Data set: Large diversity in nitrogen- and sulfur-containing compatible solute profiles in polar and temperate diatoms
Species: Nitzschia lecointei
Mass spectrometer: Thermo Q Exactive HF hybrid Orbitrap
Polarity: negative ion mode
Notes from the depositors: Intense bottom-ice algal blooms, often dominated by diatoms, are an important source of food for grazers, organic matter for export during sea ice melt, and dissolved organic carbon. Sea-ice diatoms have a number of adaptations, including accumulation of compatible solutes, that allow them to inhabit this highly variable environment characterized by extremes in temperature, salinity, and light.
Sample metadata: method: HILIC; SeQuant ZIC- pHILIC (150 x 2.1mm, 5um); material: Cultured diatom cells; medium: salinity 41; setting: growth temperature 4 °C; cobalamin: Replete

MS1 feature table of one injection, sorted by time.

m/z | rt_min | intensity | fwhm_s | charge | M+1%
121.051 | 12.56 | 7.2e5 | 8 | - | -
105.045 | 12.56 | 6.4e5 | 7 | - | -
320.140 | 12.56 | 5.3e5 | 10 | - | -
136.051 | 12.56 | 5.2e5 | 6 | - | -
92.024 | 12.56 | 4.5e5 | 10 | - | -
147.067 | 12.56 | 3.4e5 | 10 | - | -
150.067 | 12.56 | 3.3e5 | 8 | - | -
78.958 | 12.56 | 3.0e5 | 15 | - | -
190.073 | 12.56 | 2.7e5 | 4 | - | -
160.051 | 12.56 | 2.3e5 | 4 | - | -
124.051 | 12.56 | 2.3e5 | 15 | - | -
193.035 | 12.56 | 1.9e5 | 12 | - | -
237.125 | 12.56 | 1.5e5 | 79 | - | -
183.067 | 12.56 | 1.4e5 | 5 | - | -
164.082 | 12.56 | 1.3e5 | 8 | - | -
111.019 | 12.56 | 1.3e5 | 4 | - | -
165.077 | 12.56 | 1.0e5 | 4 | - | -
503.163 | 12.58 | 6.1e5 | 29 | - | -
141.001 | 12.58 | 1.2e5 | 19 | - | -
168.043 | 12.63 | 6.4e5 | 17 | - | -
216.135 | 12.63 | 1.0e5 | 6 | - | -
61.002 | 12.64 | 3.3e5 | 12 | - | -
399.047 | 12.64 | 1.4e5 | 5 | - | -
188.939 | 12.64 | 1.3e5 | 22 | - | -
154.947 | 12.66 | 3.9e5 | 29 | - | -
117.928 | 12.66 | 1.0e5 | 13 | - | -
121.028 | 12.67 | 7.0e5 | 14 | - | -
162.959 | 12.67 | 1.8e5 | 21 | - | -
195.051 | 12.69 | 1.0e5 | 21 | - | -
61.004 | 12.71 | 2.5e5 | 11 | - | -
103.003 | 12.72 | 2.9e5 | 9 | - | -
222.915 | 12.74 | 4.3e5 | 23 | - | -
163.024 | 12.74 | 2.0e5 | 14 | - | -
87.044 | 12.74 | 1.7e5 | 39 | - | -
116.933 | 12.74 | 1.5e5 | 7 | - | -
118.941 | 12.74 | 1.2e5 | 15 | - | -
60.869 | 12.75 | 6.8e5 | 8 | - | -
262.908 | 12.75 | 1.7e5 | 22 | - | -
122.967 | 12.75 | 1.5e5 | 26 | - | -
141.000 | 12.75 | 1.5e5 | 19 | - | -
143.107 | 12.75 | 1.4e5 | 10 | - | -
72.008 | 12.75 | 1.3e5 | 15 | - | -
114.055 | 12.75 | 1.2e5 | 24 | - | -
137.940 | 12.75 | 8.5e4 | 8 | - | -
156.942 | 12.77 | 4.8e5 | 31 | - | -
261.073 | 12.77 | 1.7e5 | 9 | - | -
246.073 | 12.77 | 1.1e5 | 5 | - | -
243.018 | 12.78 | 3.4e5 | 24 | - | -
100.985 | 12.78 | 2.4e5 | 74 | - | -
227.534 | 12.78 | 1.9e5 | 10 | - | -
61.010 | 12.78 | 1.9e5 | 10 | - | -
60.974 | 12.78 | 1.6e5 | 15 | - | -
274.153 | 12.80 | 5.8e5 | 12 | - | -
115.003 | 12.82 | 5.5e5 | 16 | - | -
61.027 | 12.82 | 3.0e5 | 13 | - | -
329.158 | 12.82 | 1.9e5 | 12 | - | -
89.023 | 12.82 | 1.6e5 | 38 | - | -
112.984 | 12.82 | 1.5e5 | 19 | - | -
459.111 | 12.86 | 3.1e5 | 13 | - | -
105.935 | 12.86 | 1.3e5 | 7 | - | -
129.018 | 12.86 | 1.0e5 | 7 | - | -
665.216 | 12.88 | 3.2e5 | 27 | - | -
831.301 | 12.88 | 2.6e5 | 7 | - | -
172.062 | 12.88 | 2.4e5 | 6 | - | -
146.072 | 12.88 | 2.2e5 | 14 | - | -
214.081 | 12.88 | 1.9e5 | 7 | - | -
146.035 | 12.88 | 1.8e5 | 7 | - | -
72.992 | 12.88 | 1.7e5 | 25 | - | -
60.957 | 12.89 | 2.6e5 | 16 | - | -
853.282 | 12.89 | 1.2e5 | 6 | - | -
134.017 | 12.91 | 3.7e5 | 16 | - | -
90.009 | 12.91 | 3.4e5 | 5 | - | -
93.008 | 12.91 | 2.4e5 | 6 | - | -
549.169 | 12.91 | 1.5e5 | 5 | - | -
493.086 | 12.91 | 1.2e5 | 16 | - | -
94.029 | 12.91 | 1.1e5 | 6 | - | -
129.091 | 12.92 | 1.1e5 | 11 | - | -
61.004 | 12.94 | 2.9e5 | 17 | - | -
479.145 | 12.94 | 1.6e5 | 11 | - | -
309.005 | 12.94 | 9.6e4 | 8 | - | -
92.024 | 12.95 | 6.9e5 | 9 | - | -
68.013 | 12.95 | 6.5e5 | 4 | - | -
148.051 | 12.95 | 6.3e5 | 8 | - | -
122.035 | 12.95 | 6.0e5 | 8 | - | -
130.040 | 12.95 | 6.0e5 | 9 | - | -
105.045 | 12.95 | 6.0e5 | 8 | - | -
159.067 | 12.95 | 5.8e5 | 7 | - | -
134.035 | 12.95 | 5.7e5 | 7 | - | -
118.040 | 12.95 | 5.7e5 | 9 | - | -
163.062 | 12.95 | 5.6e5 | 10 | - | -
171.067 | 12.95 | 5.5e5 | 8 | - | -
123.055 | 12.95 | 5.3e5 | 14 | - | -
175.062 | 12.95 | 4.8e5 | 7 | - | -
82.029 | 12.95 | 4.7e5 | 4 | - | -
150.066 | 12.95 | 4.6e5 | 8 | - | -
133.051 | 12.95 | 4.4e5 | 5 | - | -
66.009 | 12.95 | 4.4e5 | 6 | - | -
107.024 | 12.95 | 3.9e5 | 9 | - | -
61.017 | 12.95 | 3.5e5 | 9 | - | -
189.078 | 12.95 | 3.4e5 | 6 | - | -
187.062 | 12.95 | 3.0e5 | 5 | - | -
116.024 | 12.95 | 3.0e5 | 5 | - | -
108.019 | 12.95 | 2.9e5 | 3 | - | -
173.083 | 12.95 | 2.8e5 | 4 | - | -
177.078 | 12.95 | 2.7e5 | 8 | - | -
121.040 | 12.95 | 2.7e5 | 7 | - | -
65.997 | 12.95 | 2.6e5 | 16 | - | -
97.040 | 12.95 | 2.2e5 | 7 | - | -
99.019 | 12.95 | 1.7e5 | 30 | - | -
216.089 | 12.95 | 1.6e5 | 13 | - | -
135.055 | 12.95 | 1.2e5 | 8 | - | -
453.120 | 12.97 | 3.5e5 | 4 | - | -
72.008 | 12.97 | 2.1e5 | 26 | - | -
84.008 | 12.97 | 1.9e5 | 47 | - | -
283.061 | 12.97 | 1.5e5 | 10 | - | -
88.003 | 12.98 | 1.0e5 | 7 | - | -
453.094 | 13.00 | 2.8e5 | 15 | - | -
114.935 | 13.02 | 2.3e5 | 41 | - | -
249.970 | 13.02 | 1.4e5 | 59 | - | -
87.019 | 13.02 | 1.4e5 | 15 | - | -
137.940 | 13.02 | 1.2e5 | 12 | - | -
259.023 | 13.05 | 4.7e5 | 15 | - | -
116.927 | 13.05 | 4.4e5 | 9 | - | -
161.045 | 13.05 | 2.1e5 | 26 | - | -
426.023 | 13.05 | 1.7e5 | 23 | - | -
260.063 | 13.06 | 2.4e5 | 7 | - | -
194.905 | 13.06 | 1.8e5 | 13 | - | -
111.019 | 13.06 | 1.4e5 | 14 | - | -
149.046 | 13.06 | 1.1e5 | 5 | - | -
123.622 | 13.06 | 6.5e4 | 7 | - | -
92.024 | 13.08 | 6.5e5 | 4 | - | -
148.051 | 13.08 | 5.7e5 | 5 | - | -
243.049 | 13.08 | 3.1e5 | 9 | - | -
138.066 | 13.08 | 2.2e5 | 7 | - | -
137.035 | 13.08 | 1.9e5 | 5 | - | -
134.071 | 13.08 | 1.2e5 | 7 | - | -
171.012 | 13.08 | 1.0e5 | 7 | - | -
179.056 | 13.09 | 4.5e5 | 11 | - | -
158.008 | 13.11 | 4.6e5 | 135 | - | -
261.060 | 13.11 | 4.5e5 | 11 | - | -
242.052 | 13.11 | 1.9e5 | 11 | - | -
339.904 | 13.11 | 1.5e5 | 30 | - | -
189.051 | 13.12 | 3.1e5 | 9 | - | -
345.127 | 13.14 | 1.6e5 | 5 | - | -
60.966 | 13.14 | 1.5e5 | 6 | - | -
112.984 | 13.15 | 8.6e4 | 5 | - | -
74.024 | 13.17 | 2.2e5 | 27 | - | -
73.028 | 13.17 | 2.0e5 | 20 | - | -
143.107 | 13.17 | 1.3e5 | 15 | - | -
112.998 | 13.17 | 1.2e5 | 9 | - | -
93.033 | 13.18 | 2.8e5 | 111 | - | -
60.974 | 13.18 | 1.8e5 | 14 | - | -
138.019 | 13.18 | 1.2e5 | 11 | - | -
61.027 | 13.20 | 2.9e5 | 17 | - | -
625.316 | 13.20 | 2.2e5 | 17 | - | -
144.056 | 13.21 | 2.2e5 | 9 | - | -
210.059 | 13.21 | 2.1e5 | 16 | - | -
216.089 | 13.21 | 1.8e5 | 14 | - | -
116.024 | 13.21 | 1.4e5 | 8 | - | -
172.062 | 13.23 | 1.7e5 | 7 | - | -
114.055 | 13.23 | 1.1e5 | 16 | - | -
324.149 | 13.23 | 8.6e4 | 7 | - | -
201.644 | 13.24 | 1.3e5 | 13 | - | -
302.514 | 13.24 | 1.1e5 | 6 | - | -
299.821 | 13.24 | 1.1e5 | 8 | - | -
103.998 | 13.26 | 2.6e5 | 77 | - | -
339.110 | 13.27 | 3.8e5 | 24 | - | -
283.153 | 13.27 | 2.8e5 | 10 | - | -
284.137 | 13.27 | 2.0e5 | 10 | - | -
197.140 | 13.27 | 1.8e5 | 13 | - | -
61.011 | 13.27 | 1.8e5 | 9 | - | -
201.640 | 13.27 | 1.4e5 | 12 | - | -
215.151 | 13.27 | 1.3e5 | 8 | - | -
116.933 | 13.27 | 1.3e5 | 28 | - | -
60.979 | 13.29 | 2.6e5 | 25 | - | -
241.012 | 13.29 | 2.2e5 | 11 | - | -
88.039 | 13.29 | 2.0e5 | 17 | - | -
115.075 | 13.29 | 1.9e5 | 50 | - | -
173.083 | 13.29 | 1.8e5 | 25 | - | -
157.015 | 13.32 | 5.5e5 | 316 | - | -
227.538 | 13.32 | 1.9e5 | 23 | - | -
257.174 | 13.32 | 1.8e5 | 12 | - | -
143.107 | 13.32 | 1.3e5 | 5 | - | -
61.002 | 13.33 | 5.6e5 | 18 | - | -
92.049 | 13.33 | 2.1e5 | 38 | - | -
114.019 | 13.33 | 2.1e5 | 45 | - | -
827.268 | 13.33 | 1.4e5 | 8 | - | -
189.040 | 13.33 | 1.2e5 | 12 | - | -
228.089 | 13.33 | 1.1e5 | 6 | - | -
61.004 | 13.35 | 4.7e5 | 6 | - | -
66.009 | 13.35 | 3.2e5 | 10 | - | -
168.981 | 13.36 | 3.3e5 | 9 | - | -
282.041 | 13.36 | 3.1e5 | 10 | - | -
90.009 | 13.36 | 2.5e5 | 4 | - | -
116.024 | 13.36 | 1.9e5 | 4 | - | -
202.073 | 13.36 | 1.7e5 | 12 | - | -
135.055 | 13.36 | 1.6e5 | 12 | - | -
339.904 | 13.36 | 1.5e5 | 25 | - | -
160.051 | 13.36 | 1.5e5 | 11 | - | -
146.035 | 13.36 | 1.4e5 | 17 | - | -
